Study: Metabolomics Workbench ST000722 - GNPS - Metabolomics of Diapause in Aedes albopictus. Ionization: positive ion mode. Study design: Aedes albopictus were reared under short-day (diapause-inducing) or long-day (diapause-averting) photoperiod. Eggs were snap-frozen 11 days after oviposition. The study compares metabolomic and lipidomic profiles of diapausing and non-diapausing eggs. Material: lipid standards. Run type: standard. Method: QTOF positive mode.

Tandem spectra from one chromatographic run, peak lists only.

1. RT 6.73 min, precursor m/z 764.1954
strong (>30%): 764.1981 579.5338
medium (5-30%): 447.1195 431.0874 375.0981 374.0989 373.0991 372.1026 371.1016 359.0661 358.0693 357.0667 356.0699 355.0704
weak (<5%): 449.1147 448.1182 433.0857 432.0878 343.0161 283.0493 268.9968

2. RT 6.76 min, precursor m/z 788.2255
strong (>30%): 788.2355
medium (5-30%): 503.1041 429.0917
weak (<5%): 725.1722 581.5189 580.5214 371.0991 355.0845 355.0539 281.0502 208.9936 207.9949 177.1284 159.1126

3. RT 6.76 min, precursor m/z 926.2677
strong (>30%): 926.2664
medium (5-30%): 891.2301 447.1187 446.1203 445.1204 431.0873 430.0909 429.0888 373.0995 372.1023 371.1013 357.0682 356.0711 355.0706 343.0154 341.0185 281.0509
weak (<5%): 923.3082 875.2010 653.1443 579.1232 521.1356 520.1381 519.1422 505.1058 504.1050 503.1058 342.0180 297.0815 283.0484 282.0511 268.9965 267.9994 266.9991 223.0628 221.0827

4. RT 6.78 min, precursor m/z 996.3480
strong (>30%): 961.2708 961.2422 823.0665 88.1129
medium (5-30%): 965.4214 960.4395 952.5125 887.2291 870.4905 830.5274 830.4887 830.4623 823.1086 811.0799 810.0713 801.1479 787.0881 739.2387 673.0231 672.9893 671.9714 665.1722 661.0123 610.9828 522.9629 429.0878 371.0945 357.0633 355.0652 135.0631 89.0745 86.0737 72.0428

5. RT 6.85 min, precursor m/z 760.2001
strong (>30%): 760.1998 371.1009 355.0696
medium (5-30%): 445.1198 429.0873 281.0517 266.9967 223.0626
weak (<5%): 447.1007 341.0177 297.0823 207.0314

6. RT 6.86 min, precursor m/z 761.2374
strong (>30%): 372.1007 371.1001 356.0697 355.0676 281.0501
medium (5-30%): 446.1229 445.1154 430.0887 429.0887 342.0201 341.0176 298.0834 297.0823 282.0513 267.9971 266.9979 224.0631 223.0630
weak (<5%): 448.0990 447.0974 207.0317

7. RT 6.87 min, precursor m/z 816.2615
strong (>30%): 756.4818 71.0629
medium (5-30%): 491.0545 74.0958

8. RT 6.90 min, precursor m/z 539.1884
strong (>30%): 522.1392 506.1056 418.0356 284.0487 283.0478 282.0515 281.0509
medium (5-30%): 417.0368 416.0366 344.0166 343.0151 342.0153 329.9608 328.9632 327.9644 223.0738 222.0817 221.0841 149.0609 148.0660 147.0644
weak (<5%): 505.1067 341.0165 326.9711 224.0790

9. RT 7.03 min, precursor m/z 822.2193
strong (>30%): 822.2092
medium (5-30%): 805.1429 715.1316 429.0959 355.0757 341.0164
weak (<5%): 727.1396 727.1263 565.0550 507.0926 506.0706 491.0616 491.0403 490.0393 489.0588 489.0416 474.9847 431.1127 415.0390 402.9766 400.9766 371.1005 357.0722 326.9795 281.0508 267.0089

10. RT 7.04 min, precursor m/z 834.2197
strong (>30%): 834.2168 371.0999
medium (5-30%): 445.1183 429.0861 355.0684 341.0169 281.0495
weak (<5%): 519.1364 503.1027 447.0990 297.0829 266.9980 223.0625

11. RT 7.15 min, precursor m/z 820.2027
strong (>30%): 820.1964
medium (5-30%): 743.1984 505.0976 429.0850 371.1008 355.0716 341.0179 281.0513
weak (<5%): 803.1297 713.1513 563.0772 549.0248 534.9534 503.1097 489.0518 475.0013 447.1251 447.1077 445.1209 445.1062 431.0895 415.0350 400.9729 373.0951 372.1128 357.0573 356.0696 342.0235 297.0831 283.0507 282.0497 267.0013 225.0467 223.0631 221.0829 147.0633

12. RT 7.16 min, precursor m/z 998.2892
strong (>30%): 998.2847 963.2504 445.1191 429.0880 371.1007 355.0697
medium (5-30%): 519.1370 503.1072 341.0179 281.0511 266.9988
weak (<5%): 995.1036 947.2122 741.1913 725.1599 593.1533 415.0352 297.0823 223.0635 221.0837 207.0318
